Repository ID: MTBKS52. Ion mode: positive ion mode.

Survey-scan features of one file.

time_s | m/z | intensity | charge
1007 | 539.538 | 5.4e1 | -
1007 | 570.593 | 5.1e1 | -
1007 | 718.713 | 4.3e1 | -
1007 | 500.513 | 2.4e1 | -
1007 | 326.885 | 2.1e1 | -
1007 | 593.442 | 1.2e1 | -
1008 | 601.545 | 5.4e1 | -
1008 | 686.657 | 5.2e1 | -
1008 | 546.493 | 5.1e1 | -
1008 | 698.659 | 4.5e1 | -
1008 | 129.991 | 3.5e1 | -
1008 | 507.455 | 3.4e1 | -
1008 | 392.289 | 2.9e1 | -
1008 | 517.432 | 2.7e1 | -
1008 | 485.487 | 1.6e1 | -
1008 | 477.417 | 1.4e1 | -
1008 | 741.905 | 1.1e1 | -
1008 | 619.595 | 6.2e1 | -
1008 | 645.607 | 6.0e1 | -
1008 | 508.487 | 5.4e1 | -
1008 | 657.597 | 4.9e1 | -
1008 | 665.675 | 4.2e1 | -
1008 | 504.454 | 3.3e1 | -
1008 | 528.546 | 3.2e1 | -
1008 | 147.935 | 1.9e1 | -
1009 | 581.584 | 7.0e1 | -
1009 | 600.547 | 6.3e1 | -
1009 | 512.515 | 5.7e1 | -
1009 | 583.596 | 4.5e1 | -
1009 | 496.481 | 4.2e1 | -
1009 | 542.569 | 3.8e1 | -
1009 | 186.149 | 2.7e1 | -
1009 | 466.438 | 2.4e1 | -
1009 | 143.073 | 1.5e1 | -
1009 | 617.576 | 6.1e1 | -
1009 | 512.523 | 5.5e1 | -
1009 | 655.592 | 4.3e1 | -
1009 | 569.591 | 3.6e1 | -
1009 | 625.638 | 3.6e1 | -
1009 | 371.307 | 1.7e1 | -
1009 | 537.911 | 1.6e1 | -
1010 | 532.486 | 4.5e1 | -
1010 | 399.313 | 4.2e1 | -
1010 | 561.509 | 4.1e1 | -
1010 | 712.671 | 3.3e1 | -
1010 | 612.656 | 2.9e1 | -
1010 | 758.717 | 2.6e1 | -
1010 | 742.725 | 2.3e1 | -
1010 | 574.536 | 7.0e1 | -
1010 | 510.492 | 6.4e1 | -
1010 | 637.639 | 6.1e1 | -
1010 | 553.548 | 5.5e1 | -
1010 | 573.507 | 5.1e1 | -
1010 | 496.493 | 4.7e1 | -
1010 | 559.503 | 3.6e1 | -
1010 | 720.715 | 3.5e1 | -
1010 | 521.479 | 3.2e1 | -
1010 | 541.532 | 3.0e1 | -
1010 | 338.347 | 2.6e1 | -
1010 | 686.439 | 1.7e1 | -
1011 | 706.690 | 5.3e1 | -
1011 | 615.550 | 5.0e1 | -
1011 | 443.329 | 4.3e1 | -
1011 | 685.648 | 3.7e1 | -
1011 | 634.877 | 2.8e1 | -
1011 | 497.486 | 2.8e1 | -
1011 | 691.699 | 2.7e1 | -
1011 | 505.452 | 2.2e1 | -
1011 | 469.459 | 1.2e1 | -
1011 | 642.594 | 6.5e1 | -
1011 | 565.542 | 6.4e1 | -
1011 | 686.653 | 6.1e1 | -
1011 | 611.625 | 3.6e1 | -
1011 | 492.452 | 2.9e1 | -
1011 | 543.467 | 2.4e1 | -
1011 | 143.066 | 1.8e1 | -
1011 | 543.117 | 1.5e1 | -
1012 | 628.581 | 5.9e1 | -
1012 | 572.517 | 4.9e1 | -
1012 | 157.083 | 4.3e1 | -
1012 | 716.698 | 4.3e1 | -
1012 | 542.556 | 4.1e1 | -
1012 | 735.638 | 1.7e1 | -
1012 | 795.548 | 1.3e1 | -
1012 | 536.167 | 7.0e1 | -
1012 | 526.525 | 6.3e1 | -
1012 | 399.310 | 4.4e1 | -
1012 | 718.701 | 3.7e1 | -
1012 | 571.491 | 3.5e1 | -
1012 | 504.444 | 2.5e1 | -
1012 | 471.333 | 1.9e1 | -
1012 | 102.128 | 1.3e1 | -
1013 | 577.544 | 6.1e1 | -
1013 | 597.612 | 5.0e1 | -
1013 | 671.623 | 4.4e1 | -
1013 | 103.959 | 2.4e1 | -
1013 | 538.163 | 2.2e1 | -
1013 | 102.091 | 2.1e1 | -
1013 | 575.528 | 5.5e1 | -
1013 | 520.487 | 5.5e1 | -
1013 | 601.551 | 5.2e1 | -
1013 | 673.626 | 5.1e1 | -
1013 | 586.526 | 4.7e1 | -
1013 | 146.982 | 3.9e1 | -
1013 | 518.458 | 3.7e1 | -
1013 | 710.681 | 3.1e1 | -
1013 | 516.453 | 2.9e1 | -
1013 | 513.515 | 2.4e1 | -
1013 | 455.342 | 1.2e1 | -
1014 | 549.512 | 5.0e1 | -
1014 | 498.499 | 4.3e1 | -
1014 | 436.367 | 3.1e1 | -
1014 | 495.466 | 2.9e1 | -
1014 | 493.451 | 2.6e1 | -
1014 | 478.434 | 2.3e1 | -
1014 | 501.399 | 2.1e1 | -
1014 | 560.516 | 6.6e1 | -
1014 | 655.580 | 4.3e1 | -
1014 | 523.507 | 3.8e1 | -
1014 | 699.631 | 3.1e1 | -
1014 | 754.712 | 2.8e1 | -
1014 | 727.676 | 1.7e1 | -
1015 | 645.603 | 6.7e1 | -
1015 | 563.529 | 5.7e1 | -
1015 | 629.577 | 5.6e1 | -
1015 | 706.722 | 5.4e1 | -
1015 | 677.683 | 4.8e1 | -
1015 | 613.538 | 4.4e1 | -
1015 | 716.684 | 4.4e1 | -
1015 | 689.656 | 4.3e1 | -
1015 | 470.473 | 1.9e1 | -
1015 | 498.898 | 5.0e1 | -
1015 | 700.667 | 4.8e1 | -
1015 | 584.488 | 2.2e1 | -
1016 | 579.571 | 6.4e1 | -
1016 | 537.515 | 5.7e1 | -
1016 | 603.551 | 5.1e1 | -
1016 | 726.689 | 3.0e1 | -
1016 | 715.665 | 2.9e1 | -
1016 | 170.095 | 1.6e1 | -
1016 | 105.956 | 1.1e1 | -
1016 | 567.562 | 6.7e1 | -
1016 | 611.629 | 4.5e1 | -
1016 | 583.594 | 4.3e1 | -
1016 | 641.564 | 3.4e1 | -
1016 | 527.535 | 3.2e1 | -
1016 | 570.489 | 3.1e1 | -
1016 | 584.511 | 3.1e1 | -
1016 | 740.694 | 2.6e1 | -
1016 | 456.462 | 2.2e1 | -
1017 | 629.566 | 5.5e1 | -
1017 | 572.524 | 4.9e1 | -
1017 | 684.646 | 3.9e1 | -
1017 | 598.619 | 3.6e1 | -
1017 | 129.987 | 3.4e1 | -
1017 | 656.610 | 6.5e1 | -
1017 | 617.579 | 5.9e1 | -
1017 | 661.637 | 5.7e1 | -
1017 | 701.660 | 3.5e1 | -
1017 | 186.152 | 2.7e1 | -
1018 | 628.584 | 6.0e1 | -
1018 | 668.645 | 5.0e1 | -
1018 | 414.273 | 4.9e1 | -
1018 | 496.491 | 4.3e1 | -
1018 | 639.655 | 3.9e1 | -
1018 | 557.476 | 3.4e1 | -
1018 | 514.532 | 3.3e1 | -
1018 | 758.724 | 2.4e1 | -
1018 | 569.572 | 4.7e1 | -
1018 | 443.337 | 4.2e1 | -
1018 | 525.524 | 3.3e1 | -
1018 | 729.679 | 2.5e1 | -
1018 | 415.271 | 2.3e1 | -
1019 | 558.496 | 4.3e1 | -
1019 | 709.655 | 2.4e1 | -
1019 | 570.597 | 4.6e1 | -
1019 | 157.086 | 4.4e1 | -
1019 | 523.487 | 3.6e1 | -
1019 | 482.469 | 3.2e1 | -
1019 | 640.672 | 2.7e1 | -
1019 | 486.489 | 2.0e1 | -
1020 | 614.560 | 6.2e1 | -
1020 | 697.647 | 6.0e1 | -
1020 | 601.556 | 4.9e1 | -
1020 | 671.630 | 4.9e1 | -
1020 | 634.886 | 3.6e1 | -
1020 | 469.924 | 3.5e1 | -
1020 | 103.955 | 2.7e1 | -
1020 | 480.461 | 2.6e1 | -
1020 | 147.933 | 1.7e1 | -
1020 | 487.367 | 4.7e1 | -
1020 | 193.157 | 3.1e1 | -
1020 | 686.448 | 2.9e1 | -
1021 | 361.328 | 2.6e1 | -
1021 | 282.281 | 2.4e1 | -
1021 | 392.305 | 1.6e1 | -
1021 | 556.574 | 4.7e1 | -
1021 | 103.959 | 1.7e1 | -
1021 | 456.443 | 1.6e1 | -
1022 | 649.650 | 6.4e1 | -
1022 | 393.297 | 6.3e1 | -
1022 | 656.597 | 5.4e1 | -
1022 | 506.472 | 4.9e1 | -
1022 | 533.486 | 4.1e1 | -
1022 | 655.594 | 3.7e1 | -
1022 | 802.783 | 3.5e1 | -
1022 | 504.454 | 2.9e1 | -
1022 | 313.330 | 2.7e1 | -
1022 | 729.710 | 2.4e1 | -
1022 | 689.666 | 4.2e1 | -
1022 | 655.577 | 4.2e1 | -
1022 | 569.595 | 4.1e1 | -
1022 | 754.717 | 3.2e1 | -
1023 | 599.527 | 4.4e1 | -
1023 | 544.489 | 4.4e1 | -
1023 | 414.281 | 4.4e1 | -
1023 | 760.745 | 4.2e1 | -
1023 | 766.734 | 2.6e1 | -
1023 | 563.530 | 7.0e1 | -
1023 | 673.634 | 6.4e1 | -
1023 | 611.621 | 6.2e1 | -
1023 | 597.603 | 5.6e1 | -
1023 | 547.490 | 5.4e1 | -
1023 | 700.679 | 5.1e1 | -
1023 | 643.597 | 5.1e1 | -
1023 | 498.503 | 4.7e1 | -
1023 | 730.708 | 4.4e1 | -
1023 | 683.615 | 4.4e1 | -
1023 | 751.517 | 2.1e1 | -
1023 | 415.299 | 1.6e1 | -
1024 | 537.512 | 5.9e1 | -
1024 | 573.513 | 5.1e1 | -
1024 | 543.459 | 3.0e1 | -
1024 | 385.290 | 2.7e1 | -
1024 | 489.398 | 2.1e1 | -
1024 | 640.577 | 6.2e1 | -
1024 | 561.511 | 6.0e1 | -
1024 | 699.650 | 4.8e1 | -
1024 | 521.485 | 4.4e1 | -
1024 | 518.471 | 3.8e1 | -
1024 | 441.313 | 3.2e1 | -
1024 | 511.509 | 3.2e1 | -
1024 | 703.574 | 2.7e1 | -
1025 | 681.661 | 5.6e1 | -
1025 | 708.708 | 5.5e1 | -
1025 | 535.504 | 5.4e1 | -
1025 | 533.473 | 4.6e1 | -
1025 | 612.632 | 4.2e1 | -
1025 | 146.984 | 4.0e1 | -
1025 | 738.686 | 3.5e1 | -
1025 | 470.471 | 2.8e1 | -
1025 | 741.697 | 2.8e1 | -
1025 | 557.464 | 2.8e1 | -
1025 | 748.751 | 2.6e1 | -
1025 | 727.692 | 2.3e1 | -
1025 | 149.933 | 2.1e1 | -
1025 | 661.648 | 6.7e1 | -
1025 | 627.565 | 6.0e1 | -
1025 | 687.652 | 5.6e1 | -
1025 | 525.522 | 4.7e1 | -
1025 | 712.665 | 4.6e1 | -
1025 | 326.874 | 3.0e1 | -
1025 | 537.910 | 2.9e1 | -
1025 | 747.722 | 2.7e1 | -
1025 | 197.976 | 2.1e1 | -
1026 | 734.761 | 6.1e1 | -
1026 | 712.651 | 4.3e1 | -
1026 | 368.388 | 4.2e1 | -
1026 | 697.636 | 4.2e1 | -
1026 | 129.989 | 4.2e1 | -
1026 | 605.892 | 3.1e1 | -
1026 | 186.151 | 2.4e1 | -
1026 | 529.551 | 1.9e1 | -
1026 | 601.545 | 6.7e1 | -
1026 | 641.579 | 6.2e1 | -
1026 | 561.522 | 5.4e1 | -
1026 | 469.926 | 5.3e1 | -
1026 | 770.844 | 4.9e1 | -
1026 | 514.540 | 3.9e1 | -
1026 | 740.702 | 3.4e1 | -
1026 | 102.087 | 2.3e1 | -
1027 | 726.682 | 4.2e1 | -
1027 | 464.423 | 2.5e1 | -
1027 | 103.956 | 2.5e1 | -
1027 | 102.096 | 1.6e1 | -
1027 | 714.685 | 5.4e1 | -
1027 | 584.602 | 5.1e1 | -
1027 | 728.696 | 5.0e1 | -
1027 | 518.457 | 4.2e1 | -
1027 | 456.471 | 1.9e1 | -
1027 | 143.070 | 1.3e1 | -
1028 | 686.660 | 7.0e1 | -
1028 | 668.611 | 6.3e1 | -
1028 | 682.651 | 6.0e1 | -
1028 | 634.880 | 5.8e1 | -
1028 | 732.731 | 5.6e1 | -
1028 | 583.606 | 5.5e1 | -
1028 | 585.513 | 5.4e1 | -
1028 | 683.616 | 5.1e1 | -
1028 | 498.509 | 5.0e1 | -
1028 | 711.653 | 3.9e1 | -
1028 | 414.279 | 2.6e1 | -
1028 | 569.581 | 5.4e1 | -
1028 | 718.708 | 5.2e1 | -
1028 | 685.643 | 4.7e1 | -
1028 | 504.458 | 3.5e1 | -
1028 | 495.473 | 3.0e1 | -
1028 | 542.454 | 2.7e1 | -
1028 | 217.105 | 1.7e1 | -
1029 | 643.578 | 5.8e1 | -
1029 | 525.516 | 5.4e1 | -
1029 | 482.467 | 5.4e1 | -
1029 | 492.453 | 4.3e1 | -
1029 | 146.980 | 3.9e1 | -
1029 | 906.829 | 3.6e1 | -
1029 | 467.433 | 2.6e1 | -
1029 | 657.616 | 5.8e1 | -
1029 | 870.778 | 2.6e1 | -
1029 | 481.456 | 2.0e1 | -
1029 | 147.934 | 1.9e1 | -
1029 | 327.245 | 1.8e1 | -
1029 | 227.957 | 1.4e1 | -
1030 | 627.574 | 6.1e1 | -
1030 | 533.486 | 4.8e1 | -
1030 | 521.483 | 4.6e1 | -
1030 | 666.819 | 3.2e1 | -
1030 | 468.450 | 2.8e1 | -
1030 | 341.268 | 2.2e1 | -
1030 | 493.441 | 3.6e1 | -
1030 | 673.881 | 2.9e1 | -
1031 | 657.602 | 6.3e1 | -
1031 | 689.675 | 6.1e1 | -
1031 | 597.613 | 5.9e1 | -
1031 | 718.719 | 5.5e1 | -
1031 | 705.717 | 4.6e1 | -
1031 | 707.503 | 3.6e1 | -
1031 | 742.727 | 3.2e1 | -
1031 | 485.367 | 1.8e1 | -
1031 | 546.500 | 6.5e1 | -
1031 | 716.694 | 6.0e1 | -
1031 | 506.469 | 5.4e1 | -
1031 | 691.682 | 5.3e1 | -
1031 | 612.542 | 5.1e1 | -
1031 | 738.689 | 3.7e1 | -
1032 | 706.704 | 6.4e1 | -
1032 | 569.579 | 6.2e1 | -
1032 | 777.532 | 6.0e1 | -
1032 | 737.550 | 5.7e1 | -
1032 | 573.509 | 4.9e1 | -
1032 | 518.469 | 4.6e1 | -
1032 | 1347.887 | 4.0e1 | -
1032 | 326.880 | 2.4e1 | -
1032 | 556.468 | 2.1e1 | -
1033 | 601.538 | 6.9e1 | -
1033 | 753.427 | 6.8e1 | 1
1033 | 687.658 | 5.5e1 | -
1033 | 541.543 | 4.2e1 | -
1033 | 626.653 | 4.2e1 | -
1033 | 527.530 | 3.5e1 | -
1033 | 706.480 | 3.2e1 | -
1033 | 509.485 | 3.2e1 | -
1033 | 741.867 | 2.6e1 | -
1033 | 571.597 | 2.6e1 | -
1033 | 519.462 | 2.6e1 | -
1033 | 791.525 | 2.2e1 | -
1033 | 499.513 | 2.0e1 | -
1033 | 477.412 | 1.5e1 | -
1033 | 720.737 | 5.0e1 | -
1033 | 809.868 | 3.3e1 | -
1033 | 466.434 | 3.2e1 | -
1033 | 472.473 | 2.6e1 | -
1033 | 462.844 | 2.1e1 | -
1034 | 700.668 | 6.6e1 | -
1034 | 535.496 | 4.9e1 | -
1034 | 401.934 | 4.1e1 | -
1034 | 1083.775 | 3.8e1 | -
1034 | 570.476 | 3.4e1 | -
1034 | 500.512 | 3.2e1 | -
1034 | 770.833 | 6.7e1 | -
1034 | 668.633 | 6.7e1 | -
1034 | 671.631 | 5.8e1 | -
1034 | 494.466 | 4.8e1 | -
1034 | 711.679 | 4.3e1 | -
1034 | 740.699 | 3.8e1 | -
1034 | 809.847 | 3.3e1 | -
1034 | 326.876 | 3.2e1 | -
1034 | 444.344 | 2.9e1 | -
1034 | 530.836 | 2.7e1 | -
1034 | 149.931 | 2.5e1 | -
1034 | 585.628 | 2.3e1 | -
1034 | 491.432 | 2.2e1 | -
1035 | 629.566 | 6.6e1 | -
1035 | 570.596 | 5.7e1 | -
1035 | 655.576 | 4.7e1 | -
1035 | 641.569 | 4.6e1 | -
1035 | 666.828 | 4.0e1 | -
1035 | 597.509 | 3.2e1 | -
1035 | 535.502 | 5.2e1 | -
1035 | 625.645 | 4.2e1 | -
1035 | 605.892 | 3.5e1 | -
